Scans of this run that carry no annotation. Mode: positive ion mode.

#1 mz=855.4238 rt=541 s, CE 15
Main peaks:
711.3745, 767.3187, 769.7879, 773.7857, 776.7971, 800.8701, 803.7739, 807.0041, 809.4073, 825.1249, 848.3389, 850.3007, 851.7032, 851.7977

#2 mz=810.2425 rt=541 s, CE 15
Main peaks:
86.0962, 120.0806, 679.5915, 687.4853, 716.1459, 738.5645, 742.6295, 759.7932, 770.7902, 794.7403, 795.9734, 796.2512, 802.1678, 807.6270

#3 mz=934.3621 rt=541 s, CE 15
Main peaks:
746.7405, 798.4847, 825.8494, 843.7426, 854.8254, 864.8297, 865.9389, 867.2093, 881.8470, 891.8434, 906.5200, 912.6761, 916.8220, 926.5209

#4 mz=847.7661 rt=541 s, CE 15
Main peaks:
84.0807, 86.0965, 129.1021, 136.0771, 767.3391, 777.1314, 795.5447, 806.6062, 808.1629, 809.9017, 815.1933, 818.2457, 829.0507, 846.0995

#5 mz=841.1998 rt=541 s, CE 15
Main peaks:
86.0963, 129.1019, 136.0752, 717.4301, 756.8547, 761.3044, 818.0931, 824.9932, 829.9785, 830.1388, 833.2219, 834.8023, 836.5019, 839.4922

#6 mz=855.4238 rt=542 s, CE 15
Main peaks:
313.1649, 746.9679, 751.2719, 763.4555, 766.6991, 799.0659, 803.4048, 806.5589, 810.4990, 812.8737, 837.2880, 842.9620, 847.3608, 849.7844

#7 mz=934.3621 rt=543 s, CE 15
Main peaks:
120.0808, 744.0355, 796.9294, 852.2975, 875.7325, 890.9156, 892.8195, 910.4641, 921.7914, 925.6564, 925.9412, 928.3414, 930.1403, 930.8015

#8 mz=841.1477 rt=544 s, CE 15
Main peaks:
52.0179, 56.0630, 65.0531, 66.0344, 86.0963, 97.9671, 98.0006, 120.0804, 124.8469, 129.1029, 140.9676, 782.9061, 809.2985, 824.6167

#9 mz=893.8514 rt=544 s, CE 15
Main peaks:
84.0808, 120.0816, 129.1027, 136.0755, 812.0970, 816.6014, 879.2791, 879.8440, 881.9044, 883.2836, 890.6036, 891.4333, 891.5937, 892.0053

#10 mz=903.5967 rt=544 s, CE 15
Main peaks:
86.0961, 129.1025, 636.7054, 783.7865, 799.6796, 803.8088, 804.5329, 858.3928, 861.3813, 890.9650, 892.9929, 893.1465, 898.4556, 901.8670

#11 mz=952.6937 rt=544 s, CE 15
Main peaks:
829.6299, 829.7972, 840.7391, 858.0372, 868.5549, 885.4832, 916.0413, 921.5255, 923.2346, 935.6572, 938.7836, 947.6908, 950.4899, 951.0896

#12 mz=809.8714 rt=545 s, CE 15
Main peaks:
84.0806, 86.0957, 722.1937, 722.7883, 727.4892, 750.8849, 759.8771, 764.4796, 783.9152, 785.2489, 795.7438, 801.3611, 803.0184, 804.2823

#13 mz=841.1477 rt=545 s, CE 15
Main peaks:
84.0806, 86.0969, 120.0805, 129.1024, 660.2883, 699.0574, 816.6671, 818.7755, 823.2417, 826.0530, 826.8434, 829.1912, 832.8931, 839.5526

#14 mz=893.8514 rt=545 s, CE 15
Main peaks:
120.0809, 129.1028, 281.1459, 770.9896, 873.1085, 874.1411, 878.0613, 878.1205, 883.0172, 886.9301, 888.4717, 890.6997, 891.9833, 892.0295

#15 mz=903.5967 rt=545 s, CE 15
Main peaks:
120.0798, 751.9496, 828.4645, 833.0052, 842.9254, 851.0957, 859.6913, 859.8126, 873.6833, 882.7943, 894.4725, 900.2870, 900.9578, 901.3221

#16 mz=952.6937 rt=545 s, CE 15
Main peaks:
764.1671, 871.3671, 878.5415, 878.6141, 914.5792, 915.0206, 922.6077, 925.5709, 930.3861, 933.0133, 941.9697, 942.0252, 945.8358, 948.6824

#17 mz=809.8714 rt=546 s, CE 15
Main peaks:
120.0801, 159.0914, 649.9622, 658.0149, 687.5084, 740.9388, 758.9120, 778.0089, 782.3974, 794.0508, 802.0340, 803.3987, 803.8921, 805.0372

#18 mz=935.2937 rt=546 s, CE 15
Main peaks:
54.9078, 73.9712, 802.0806, 810.7976, 824.2157, 839.3318, 842.4772, 862.5741, 864.9578, 866.8287, 869.0257, 893.2639, 924.9324, 925.7462

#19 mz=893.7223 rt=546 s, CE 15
Main peaks:
129.1032, 189.0456, 767.4900, 788.4929, 818.7333, 826.5124, 839.4485, 850.9133, 853.9159, 875.7603, 877.2435, 882.2056, 889.3414, 890.9584

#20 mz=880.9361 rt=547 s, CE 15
Main peaks:
84.0808, 120.0815, 750.7037, 783.9946, 812.0102, 816.6804, 820.6158, 826.1997, 827.5810, 831.3990, 838.8906, 845.2375, 876.7986, 877.5960

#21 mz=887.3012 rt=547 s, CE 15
Main peaks:
57.0005, 120.0801, 746.2659, 774.5876, 795.8809, 811.4353, 838.7700, 845.4702, 846.2774, 847.8781, 849.2789, 849.6032, 858.3355, 871.6429

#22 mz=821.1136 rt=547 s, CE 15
Main peaks:
86.0963, 692.1753, 707.4675, 716.1716, 732.7604, 737.1302, 737.8780, 742.2725, 777.6495, 799.1346, 804.8155, 804.8492, 815.5469, 816.4226

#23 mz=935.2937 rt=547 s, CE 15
Main peaks:
639.1522, 753.1116, 853.6090, 859.5493, 875.5559, 879.1309, 892.6161, 896.5423, 901.7138, 904.9747, 913.4361, 920.7150, 927.7443, 932.2054

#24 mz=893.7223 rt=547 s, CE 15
Main peaks:
120.0803, 129.1028, 585.6068, 717.4274, 838.8378, 857.5023, 858.0168, 863.4073, 864.3153, 865.4872, 868.7693, 889.6671, 889.8564, 890.5061

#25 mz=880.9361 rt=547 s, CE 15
Main peaks:
129.1027, 136.0747, 290.1646, 723.7280, 732.0646, 807.7590, 835.8317, 837.2668, 857.3267, 860.0346, 868.1206, 872.2703, 876.6480, 880.9427

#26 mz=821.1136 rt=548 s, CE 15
Main peaks:
86.0964, 120.0804, 129.1025, 653.3587, 736.8098, 756.3715, 766.9879, 775.3567, 785.9910, 796.3342, 800.1591, 805.2433, 812.8081, 813.3962

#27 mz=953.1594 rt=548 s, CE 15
Main peaks:
58.8986, 262.0831, 848.7336, 852.3142, 867.6945, 878.5622, 887.6463, 888.9254, 904.3306, 909.0421, 912.7433, 919.6989, 936.9485, 938.1341

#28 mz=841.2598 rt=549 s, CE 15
Main peaks:
86.0962, 109.1226, 120.0806, 129.1013, 717.4295, 803.6237, 812.8727, 820.0344, 822.2172, 825.8597, 831.1413, 833.2080, 834.2847, 839.3302

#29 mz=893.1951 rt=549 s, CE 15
Main peaks:
129.1019, 684.0832, 747.3144, 827.7045, 843.4808, 869.2120, 873.1924, 880.3903, 880.9905, 884.1531, 885.7145, 885.7631, 889.4558, 891.6141

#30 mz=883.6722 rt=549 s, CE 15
Main peaks:
129.1021, 680.5995, 720.6537, 740.7804, 768.0613, 771.5590, 783.6614, 820.5226, 839.2424, 845.4976, 854.6902, 866.7780, 870.1815, 880.4047

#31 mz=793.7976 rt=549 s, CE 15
Main peaks:
86.0970, 110.0708, 129.1033, 167.0240, 665.3632, 708.6417, 717.9267, 742.0161, 750.4169, 756.4116, 766.6673, 777.5731, 784.6252, 788.0500

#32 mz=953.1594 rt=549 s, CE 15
Main peaks:
129.1015, 746.3295, 831.6332, 880.8879, 920.4382, 934.7403, 934.9872, 943.0808, 947.8033, 951.1589, 951.2386, 951.2916, 951.4429, 951.6538

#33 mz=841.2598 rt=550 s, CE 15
Main peaks:
86.0964, 120.0797, 129.1017, 671.1600, 750.3862, 771.8760, 773.3843, 780.4679, 786.0045, 786.3801, 814.7277, 823.2399, 828.6780, 829.8365

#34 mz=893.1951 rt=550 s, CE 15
Main peaks:
86.0960, 120.0802, 129.1036, 478.8232, 699.3931, 724.2746, 802.9949, 805.8816, 825.0212, 832.2169, 851.6142, 859.3185, 880.9109, 890.7452

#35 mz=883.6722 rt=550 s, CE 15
Main peaks:
120.0806, 129.1013, 643.5966, 775.5719, 777.0298, 804.9083, 809.2646, 836.9760, 869.0095, 871.3922, 874.8950, 876.4437, 877.2723, 879.8215

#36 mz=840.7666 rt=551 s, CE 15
Main peaks:
79.9703, 129.1024, 280.8541, 486.9765, 752.8217, 753.9589, 764.4885, 781.1821, 783.8885, 800.2319, 821.6373, 823.3046, 823.9231, 836.1542

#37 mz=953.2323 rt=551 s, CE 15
Main peaks:
815.0419, 856.3604, 865.0552, 907.4731, 908.1243, 911.2979, 926.4777, 928.9786, 936.7177, 939.0222, 943.3855, 944.6725, 948.5790, 950.9600

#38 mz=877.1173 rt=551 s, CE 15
Main peaks:
90.9879, 129.1019, 685.3558, 799.9088, 809.0109, 818.0914, 825.0828, 829.7821, 839.5533, 850.4871, 852.6591, 854.2077, 867.5311, 870.5290

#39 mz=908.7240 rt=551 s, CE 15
Main peaks:
165.8927, 701.0676, 724.1409, 758.1593, 812.0956, 814.6359, 828.0715, 847.2444, 861.4388, 879.0059, 879.4551, 880.5809, 900.9023, 903.8069

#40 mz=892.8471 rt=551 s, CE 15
Main peaks:
84.0805, 129.1017, 274.9169, 802.9565, 826.0339, 843.8626, 865.8937, 875.4415, 878.5930, 879.1163, 879.9095, 879.9299, 883.4264, 887.1362

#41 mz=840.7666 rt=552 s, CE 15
Main peaks:
86.0963, 136.0764, 541.8082, 616.0280, 699.3951, 756.3361, 779.9336, 784.9557, 786.4601, 806.3260, 828.6821, 829.4061, 831.1533, 834.4374

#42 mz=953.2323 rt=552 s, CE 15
Main peaks:
176.8326, 807.9387, 830.0349, 845.4686, 897.5400, 911.1683, 917.3373, 924.2080, 926.6805, 942.2304, 942.2756, 942.3464, 943.9311, 951.2869

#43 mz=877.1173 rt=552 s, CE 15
Main peaks:
86.0957, 715.0793, 748.5664, 756.2530, 766.6757, 767.3129, 794.2970, 824.2315, 834.8973, 836.3151, 839.2252, 859.8487, 864.5209, 864.7395

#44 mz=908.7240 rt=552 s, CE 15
Main peaks:
676.0040, 734.3226, 798.0065, 818.2291, 829.4856, 839.9062, 862.2353, 877.2663, 887.6147, 887.9539, 897.4412, 904.9637, 905.9072, 906.2567

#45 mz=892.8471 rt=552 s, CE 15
Main peaks:
120.0809, 129.1027, 783.9823, 792.6820, 792.7348, 799.2140, 841.7944, 842.4199, 853.1201, 853.8268, 858.7502, 883.2545, 886.4550, 891.3458

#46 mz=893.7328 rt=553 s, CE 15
Main peaks:
123.8293, 225.0520, 758.0786, 778.0880, 806.0249, 806.1732, 831.2759, 856.5785, 867.7092, 877.2242, 878.2594, 883.1373, 887.3734, 889.7568

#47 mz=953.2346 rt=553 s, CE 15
Main peaks:
674.8851, 787.4316, 809.2286, 900.0654, 901.4534, 910.3041, 926.4571, 939.8052, 940.7743, 943.9473, 944.2141, 950.2872, 951.4637, 953.2424

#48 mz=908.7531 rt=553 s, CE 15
Main peaks:
787.0388, 792.4601, 802.2495, 804.2310, 820.3141, 827.1787, 830.4160, 834.1897, 854.1671, 892.8726, 894.8024, 896.7180, 902.7301, 905.1606

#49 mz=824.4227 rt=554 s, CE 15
Main peaks:
70.0651, 84.0810, 136.0763, 675.1860, 693.2470, 755.1561, 768.6755, 783.1519, 792.9925, 811.1151, 814.0995, 814.8560, 816.4884, 822.4020

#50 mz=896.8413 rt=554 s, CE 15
Main peaks:
84.0806, 120.0808, 747.1106, 752.3199, 772.8353, 783.4774, 791.8251, 825.2963, 845.5213, 882.9371, 883.0279, 886.8010, 889.1069, 892.9263

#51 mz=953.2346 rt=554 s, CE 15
Main peaks:
786.8917, 805.7879, 865.6913, 891.2559, 928.1656, 937.9429, 938.7572, 940.9781, 941.0994, 941.8488, 943.9948, 948.1865, 949.1110, 950.9587

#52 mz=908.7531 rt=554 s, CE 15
Main peaks:
120.0813, 707.6517, 729.1712, 813.7410, 837.6208, 849.9572, 854.4992, 878.6690, 883.1470, 885.0565, 894.6325, 894.7593, 901.2140, 906.7767

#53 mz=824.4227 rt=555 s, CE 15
Main peaks:
84.0805, 101.0703, 120.0807, 667.9087, 687.3025, 697.9129, 704.6633, 729.8577, 760.7275, 790.6699, 799.9680, 805.0159, 809.6023, 821.1425

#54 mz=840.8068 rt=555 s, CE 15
Main peaks:
50.0658, 54.0319, 57.9158, 58.0266, 68.9673, 75.9696, 115.0943, 119.1617, 129.1019, 759.6871, 785.6295, 795.4630, 801.3532, 826.2878

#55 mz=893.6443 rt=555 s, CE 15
Main peaks:
84.0808, 86.0963, 129.1026, 717.4261, 752.5547, 782.8286, 804.4373, 832.6754, 858.2567, 863.8078, 873.6144, 880.2004, 887.1036, 891.7481

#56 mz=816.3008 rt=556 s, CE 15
Main peaks:
335.7746, 668.7439, 702.6657, 719.1811, 739.5035, 744.8154, 764.2780, 775.4031, 777.8488, 788.4059, 796.8215, 804.4043, 805.1952, 807.5135

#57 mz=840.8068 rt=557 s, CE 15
Main peaks:
120.0809, 136.0761, 322.1979, 717.4218, 723.4247, 779.7012, 780.2258, 792.5981, 800.4109, 804.0209, 805.3901, 807.4200, 822.1823, 823.9191

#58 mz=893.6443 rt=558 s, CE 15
Main peaks:
120.0806, 136.0755, 728.1417, 733.1243, 806.1241, 811.7962, 824.9989, 869.9866, 871.7009, 873.4603, 874.5424, 885.0834, 887.8838, 891.9121

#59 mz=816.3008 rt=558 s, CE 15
Main peaks:
86.0962, 120.0805, 129.1013, 136.0757, 696.6763, 699.4454, 739.0054, 740.6744, 745.9026, 749.2492, 750.2723, 765.1240, 798.4970, 799.1585

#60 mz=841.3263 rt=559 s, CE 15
Main peaks:
50.0509, 59.9890, 77.0574, 129.1025, 136.9070, 212.8447, 568.8088, 811.2751, 822.2366, 824.2431, 830.0284, 834.7767, 839.4940, 841.3315

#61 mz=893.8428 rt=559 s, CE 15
Main peaks:
86.0961, 120.0807, 129.1020, 767.7310, 785.5057, 819.9153, 823.8740, 824.9853, 828.0148, 868.8425, 879.1484, 886.1825, 891.3952, 891.6607

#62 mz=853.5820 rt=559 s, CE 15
Main peaks:
86.0961, 120.0807, 129.1029, 729.0612, 770.9894, 774.6933, 783.4858, 783.9919, 787.4006, 798.5527, 820.4159, 826.4924, 837.2998, 841.2593

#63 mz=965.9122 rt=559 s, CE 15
Main peaks:
86.0967, 732.6013, 836.0682, 860.2074, 870.5879, 881.8679, 906.0928, 938.2054, 951.2630, 955.1468, 961.5475, 963.8455, 963.9030, 963.9952

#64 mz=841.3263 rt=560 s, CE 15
Main peaks:
120.0805, 129.1025, 646.4384, 734.0730, 788.7751, 799.4919, 806.9572, 811.4883, 815.7150, 823.9142, 828.4485, 838.1392, 839.3736, 839.4324

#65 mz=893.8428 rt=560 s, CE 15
Main peaks:
86.0962, 129.1027, 167.9968, 795.6350, 825.4966, 826.6084, 850.5244, 863.5889, 864.5847, 869.8883, 877.2919, 878.1470, 882.4019, 891.1636

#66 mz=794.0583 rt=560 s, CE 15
Main peaks:
120.0805, 129.1013, 550.3424, 695.1655, 699.3801, 699.7120, 703.3549, 717.4198, 754.0386, 758.6083, 773.7610, 784.4299, 791.9161, 792.4291

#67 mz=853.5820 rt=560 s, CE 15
Main peaks:
86.0967, 120.0797, 136.0757, 679.7539, 692.8115, 695.9539, 787.5397, 788.1184, 793.5477, 799.6834, 809.2920, 839.3359, 841.0654, 850.8087

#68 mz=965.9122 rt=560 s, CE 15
Main peaks:
86.0970, 156.1186, 781.9807, 824.9628, 864.0123, 874.8249, 891.3298, 909.7469, 920.5624, 935.9524, 939.7545, 942.1278, 956.3682, 962.0283

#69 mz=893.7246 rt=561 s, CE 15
Main peaks:
51.9819, 56.0515, 754.1229, 767.8976, 800.5227, 818.4668, 820.4742, 834.7383, 838.8586, 859.5090, 867.6586, 870.5184, 871.4976, 887.8295

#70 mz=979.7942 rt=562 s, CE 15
Main peaks:
171.1679, 733.6049, 764.9612, 799.9830, 882.4652, 894.8993, 922.4269, 924.7062, 947.3207, 950.3118, 970.9625, 972.3000, 974.8657, 975.7249

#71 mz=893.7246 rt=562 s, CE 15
Main peaks:
120.0802, 726.3765, 756.8823, 767.4052, 794.2410, 794.8527, 815.4402, 844.5932, 857.9218, 878.9510, 882.7784, 883.3133, 883.6539, 891.8912

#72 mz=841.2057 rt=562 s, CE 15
Main peaks:
70.0657, 86.0966, 129.1027, 653.5645, 669.1736, 743.5188, 785.2961, 787.1799, 793.2643, 825.7892, 831.2656, 833.4196, 838.7250, 839.6165

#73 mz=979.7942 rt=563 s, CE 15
Main peaks:
766.6744, 796.8983, 852.9791, 869.9564, 876.9495, 900.9522, 912.5970, 916.8768, 918.4750, 924.0812, 938.9309, 954.7723, 969.7386, 975.4485

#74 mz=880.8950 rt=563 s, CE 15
Main peaks:
53.9508, 62.9991, 77.9521, 161.8211, 243.0749, 477.2679, 754.5266, 791.1228, 798.9250, 803.2824, 833.2008, 853.0676, 870.1912, 871.2134

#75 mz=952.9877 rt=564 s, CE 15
Main peaks:
791.0421, 838.3835, 860.4450, 866.1068, 886.5967, 891.8647, 898.5014, 919.8181, 923.4854, 935.6644, 948.1894, 948.9288, 950.5372, 951.0847

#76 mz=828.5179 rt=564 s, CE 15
Main peaks:
120.0800, 656.3505, 704.0540, 731.0195, 749.8593, 775.0668, 786.3323, 795.0027, 800.0953, 809.4284, 810.6944, 813.8235, 822.6263, 823.8869

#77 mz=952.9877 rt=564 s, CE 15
Main peaks:
802.2363, 837.9587, 847.1119, 848.3129, 902.9827, 909.9375, 932.8658, 940.8669, 941.8527, 941.9713, 942.0383, 943.2355, 950.8890, 951.4803

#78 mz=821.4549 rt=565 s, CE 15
Main peaks:
70.0655, 86.0966, 120.0804, 129.1018, 136.0751, 417.2196, 651.3214, 675.6327, 690.0365, 694.6502, 775.2856, 797.3491, 800.2273, 817.7831

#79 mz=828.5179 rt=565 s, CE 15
Main peaks:
115.0503, 120.0815, 667.3308, 711.0287, 714.7234, 715.6302, 717.4294, 731.7223, 767.7599, 769.7579, 802.4946, 819.9579, 821.0701, 825.7221

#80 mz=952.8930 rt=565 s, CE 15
Main peaks:
801.1359, 832.0950, 842.5462, 859.2784, 878.7867, 883.6218, 886.2560, 897.2350, 897.2855, 905.0883, 919.2484, 921.4885, 924.6267, 925.2580

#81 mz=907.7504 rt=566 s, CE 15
Main peaks:
120.0802, 652.0354, 694.5099, 734.3851, 746.7628, 748.8754, 755.3758, 831.6937, 835.7988, 842.9299, 868.1323, 868.6577, 872.0926, 888.4418

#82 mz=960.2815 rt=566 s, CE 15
Main peaks:
832.1581, 836.1174, 869.7521, 897.5791, 898.6337, 910.7496, 916.4686, 919.4100, 934.4521, 937.1835, 944.2633, 946.1808, 957.5712, 958.2323

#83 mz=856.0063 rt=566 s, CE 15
Main peaks:
136.0762, 549.2385, 653.3754, 654.6119, 767.9231, 808.5569, 811.0233, 822.0134, 824.0231, 827.9564, 829.9905, 837.2430, 838.1705, 848.4404

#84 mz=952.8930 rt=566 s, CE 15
Main peaks:
129.1026, 721.8999, 735.8594, 792.0590, 799.1705, 846.7858, 854.3154, 855.4597, 864.4126, 871.2891, 929.8944, 935.5809, 946.5535, 952.8988

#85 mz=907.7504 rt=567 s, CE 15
Main peaks:
110.0709, 677.4868, 716.9990, 773.5430, 814.5980, 815.9397, 820.4287, 859.2078, 863.5847, 874.5159, 885.6288, 894.7825, 902.0038, 906.0639

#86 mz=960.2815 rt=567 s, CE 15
Main peaks:
806.1047, 818.5283, 841.8706, 860.2887, 884.6791, 910.1123, 918.9531, 930.2244, 934.2720, 935.2371, 942.1899, 946.3600, 946.9099, 956.5125

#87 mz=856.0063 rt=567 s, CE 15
Main peaks:
86.0974, 136.0763, 237.8387, 710.4923, 769.1759, 777.3874, 789.2733, 795.7635, 824.4085, 830.7614, 836.9756, 837.7521, 846.0547, 846.8690

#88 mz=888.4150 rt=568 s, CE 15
Main peaks:
90.0606, 198.8154, 582.1918, 730.5599, 769.0511, 797.3393, 806.8939, 825.5322, 845.1143, 855.2239, 868.8383, 870.2668, 870.4944, 880.9636

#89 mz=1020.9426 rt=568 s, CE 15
Main peaks:
852.5462, 858.0370, 931.0801, 954.8900, 957.5392, 962.6996, 992.7073, 993.4368, 999.5296, 1002.1285, 1009.1666, 1015.3030, 1018.8854, 1019.2036

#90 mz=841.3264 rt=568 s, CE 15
Main peaks:
84.0799, 683.1201, 708.3291, 718.6504, 774.0906, 774.4774, 775.5415, 826.5737, 831.0613, 834.9808, 837.9023, 838.5571, 838.6648, 839.2689

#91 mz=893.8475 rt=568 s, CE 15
Main peaks:
129.1018, 259.0079, 754.9290, 771.1108, 834.8073, 835.0545, 844.7514, 852.6737, 873.7992, 875.9241, 879.4699, 881.0244, 882.3318, 891.9166

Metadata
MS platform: Waters SYNAPT G2-S
